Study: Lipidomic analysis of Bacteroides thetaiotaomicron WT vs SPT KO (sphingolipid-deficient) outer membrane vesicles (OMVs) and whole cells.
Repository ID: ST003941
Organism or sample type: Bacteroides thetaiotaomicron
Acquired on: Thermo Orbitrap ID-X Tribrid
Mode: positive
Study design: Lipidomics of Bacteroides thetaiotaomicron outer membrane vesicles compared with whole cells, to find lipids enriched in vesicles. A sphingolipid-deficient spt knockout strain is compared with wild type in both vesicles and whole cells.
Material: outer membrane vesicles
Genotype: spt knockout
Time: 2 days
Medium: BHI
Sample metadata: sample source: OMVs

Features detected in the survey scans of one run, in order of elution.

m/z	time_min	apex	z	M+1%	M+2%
882.434	3.58	1.4e5	1	45	14
646.437	3.59	1.4e5	1	29	-
580.297	3.59	5.9e4	-	-	-
309.167	3.60	2.0e5	1	12	-
287.185	3.60	1.8e5	1	17	-
294.204	3.60	1.6e5	1	16	-
570.269	3.60	1.3e5	1	30	-
374.327	3.60	1.1e5	1	27	-
342.300	3.60	7.3e4	-	-	-
252.193	3.60	6.2e4	-	-	-
427.209	3.60	3.3e5	1	24	-
451.230	3.60	2.5e5	1	27	-
429.248	3.60	1.5e5	1	25	-
223.133	3.60	8.8e4	-	-	-
300.157	3.60	7.9e4	-	-	-
233.154	3.60	7.8e4	-	-	-
411.238	3.60	5.8e4	-	-	-
690.464	3.60	5.8e4	1	52	-
262.178	3.60	5.5e4	-	-	-
426.306	3.61	2.2e5	1	21	-
354.212	3.61	8.5e4	-	-	-
534.255	3.61	8.5e4	1	28	-
371.239	3.61	6.7e4	-	-	-
237.233	3.61	6.6e4	-	-	-
398.311	3.61	5.8e4	-	-	-
311.185	3.61	5.1e4	-	-	-
529.262	3.62	2.1e5	1	24	-
449.254	3.62	6.3e4	-	-	-
471.236	3.62	6.1e4	-	-	-
449.215	3.62	5.8e4	-	-	-
243.084	3.62	5.7e4	-	-	-
418.244	3.62	5.6e4	-	-	-
427.231	3.62	5.5e4	-	-	-
401.241	3.62	9.8e4	-	-	-
243.099	3.62	8.6e4	-	-	-
272.258	3.62	7.5e4	-	-	-
241.086	3.62	7.0e4	-	-	-
379.195	3.62	5.3e4	-	-	-
510.306	3.63	3.1e5	1	26	-
233.190	3.63	2.1e5	1	17	-
260.258	3.63	1.6e5	-	-	-
257.222	3.63	1.3e5	-	-	-
277.143	3.63	6.9e4	-	-	-
493.280	3.63	6.5e4	-	-	-
317.136	3.63	6.3e4	-	-	-
453.168	3.63	6.1e4	-	-	-
609.388	3.64	2.9e5	1	34	-
332.162	3.64	2.3e5	-	-	-
514.359	3.64	1.5e5	1	32	-
815.331	3.64	1.9e5	1	38	-
242.175	3.64	1.9e5	-	-	-
554.333	3.64	1.4e5	1	32	-
293.232	3.64	6.5e4	-	-	-
496.898	3.64	5.5e4	-	-	-
738.355	3.65	2.8e5	1	33	-
298.274	3.65	1.3e5	-	-	-
354.285	3.65	6.8e4	-	-	-
598.359	3.65	6.4e4	1	33	-
267.195	3.65	5.5e4	-	-	-
509.276	3.66	2.4e5	1	32	-
295.227	3.66	1.3e5	1	24	-
237.233	3.66	6.7e4	-	-	-
245.201	3.66	5.7e4	-	-	-
353.230	3.66	1.7e5	1	16	-
350.987	3.66	1.7e5	-	-	-
348.990	3.66	1.6e5	-	-	-
666.333	3.66	9.9e4	1	33	-
254.994	3.66	7.1e4	-	-	-
352.984	3.66	5.3e4	-	-	-
325.212	3.67	1.2e5	-	-	-
558.284	3.67	1.0e5	2	64	-
240.196	3.67	7.8e4	-	-	-
594.312	3.67	6.4e4	-	-	-
365.205	3.67	6.0e4	-	-	-
381.311	3.67	5.3e4	-	-	-
263.056	3.68	2.1e5	-	-	-
223.064	3.68	1.6e5	-	-	-
432.238	3.68	1.3e5	1	29	-
438.197	3.68	1.1e5	-	-	-
281.138	3.68	7.1e4	-	-	-
418.353	3.68	5.6e4	1	34	-
257.033	3.68	5.3e4	-	-	-
311.185	3.68	3.3e5	1	17	-
344.316	3.68	2.6e5	1	17	-
333.167	3.68	2.3e5	1	21	-
279.217	3.68	1.8e5	1	20	-
620.291	3.68	9.1e4	1	39	-
358.332	3.68	8.3e4	-	-	-
332.183	3.68	8.0e4	-	-	-
326.305	3.68	7.5e4	-	-	-
295.274	3.68	6.1e4	-	-	-
296.220	3.69	1.8e5	1	17	-
337.105	3.70	1.7e5	1	23	-
557.257	3.70	1.7e5	1	28	-
309.204	3.70	1.6e5	-	-	-
901.368	3.70	1.4e5	1	35	-
242.211	3.70	8.4e4	-	-	-
474.884	3.70	5.7e4	-	-	-
346.332	3.70	9.1e4	1	22	-
552.302	3.70	8.0e4	-	-	-
288.922	3.70	6.9e4	-	-	-
824.392	3.71	2.6e5	1	38	13
467.204	3.71	1.1e5	-	-	-
269.172	3.71	1.1e5	-	-	-
225.091	3.71	8.8e4	-	-	-
502.193	3.71	7.8e4	1	23	-
295.190	3.72	3.7e5	1	21	-
262.123	3.72	2.6e5	-	-	-
752.370	3.72	1.3e5	-	-	-
337.180	3.72	9.3e4	1	31	-
371.241	3.72	9.0e4	-	-	-
377.173	3.72	7.3e4	-	-	-
282.279	3.72	5.6e4	-	-	-
450.270	3.72	1.4e5	1	24	-
300.290	3.72	1.3e5	-	-	-
455.225	3.72	9.1e4	-	-	-
236.201	3.72	8.7e4	-	-	-
594.312	3.72	6.9e4	1	32	-
299.162	3.73	2.0e5	-	-	-
484.348	3.73	1.8e5	1	23	-
339.154	3.74	2.6e5	-	-	-
987.404	3.74	1.9e5	-	-	-
456.353	3.74	1.1e5	-	-	-
265.180	3.74	1.1e5	-	-	-
454.851	3.74	1.0e5	-	-	-
419.316	3.74	1.0e5	-	-	-
365.164	3.74	9.1e4	-	-	-
248.966	3.74	7.8e4	-	-	-
277.107	3.74	4.0e5	-	-	-
279.123	3.74	3.9e5	-	-	-
370.332	3.74	3.8e5	1	24	-
572.400	3.74	2.2e5	-	-	-
732.504	3.74	2.1e5	-	-	-
254.211	3.74	2.1e5	-	-	-
514.316	3.74	1.9e5	-	-	-
302.937	3.74	1.5e5	-	-	-
263.200	3.74	1.4e5	-	-	-
324.893	3.74	1.3e5	-	-	-
263.128	3.74	1.1e5	-	-	-
420.912	3.74	1.0e5	-	-	-
222.112	3.74	9.6e4	-	-	-
910.427	3.75	2.4e5	-	-	-
286.274	3.75	2.3e5	-	-	-
468.867	3.75	1.5e5	-	-	-
502.280	3.75	1.5e5	-	-	-
273.206	3.75	1.4e5	-	-	-
443.264	3.75	1.3e5	-	-	-
429.281	3.75	1.3e5	-	-	-
298.274	3.75	1.1e5	-	-	-
324.952	3.75	1.1e5	-	-	-
316.953	3.75	1.0e5	-	-	-
706.329	3.75	9.2e4	-	-	-
412.327	3.75	8.4e4	-	-	-
544.364	3.75	8.0e4	-	-	-
386.326	3.75	7.3e4	-	-	-
488.899	3.75	7.2e4	-	-	-
227.162	3.75	6.9e4	-	-	-
233.117	3.75	3.9e5	-	-	-
466.175	3.75	3.1e5	-	-	-
330.300	3.75	1.7e5	-	-	-
406.353	3.75	1.6e5	-	-	-
259.190	3.75	1.1e5	-	-	-
585.252	3.76	1.3e5	1	42	-
362.327	3.76	1.1e5	-	-	-
580.296	3.76	1.0e5	-	-	-
256.300	3.76	8.3e4	-	-	-
450.379	3.77	3.5e5	1	25	-
838.407	3.77	9.9e4	-	-	-
478.301	3.77	8.9e4	-	-	-
335.221	3.77	8.8e4	-	-	-
371.076	3.77	7.6e4	-	-	-
357.204	3.77	6.8e4	-	-	-
225.149	3.77	2.4e5	-	-	-
243.159	3.77	1.7e5	1	16	-
265.141	3.77	1.2e5	-	-	-
362.233	3.77	1.2e5	-	-	-
309.170	3.77	1.1e5	-	-	-
349.093	3.77	1.0e5	-	-	-
253.180	3.77	9.1e4	-	-	-
287.123	3.77	8.7e4	-	-	-
396.296	3.77	6.8e4	-	-	-
363.109	3.77	6.3e4	-	-	-
447.062	3.77	5.7e4	-	-	-
475.034	3.77	5.7e4	-	-	-
313.132	3.77	5.6e4	-	-	-
564.375	3.77	5.5e4	-	-	-
538.432	3.78	3.5e5	1	28	-
353.230	3.78	3.3e5	1	21	-
432.368	3.78	3.0e5	1	27	-
582.458	3.78	3.0e5	1	32	-
381.225	3.78	2.3e5	1	22	-
246.243	3.78	1.3e5	-	-	-
313.237	3.78	1.1e5	-	-	-
268.225	3.78	9.9e4	-	-	-
680.349	3.78	7.5e4	-	-	-
368.301	3.78	7.0e4	-	-	-
351.274	3.78	6.2e4	-	-	-
421.202	3.78	5.7e4	-	-	-
228.232	3.78	5.2e4	-	-	-
355.246	3.78	5.2e4	-	-	-
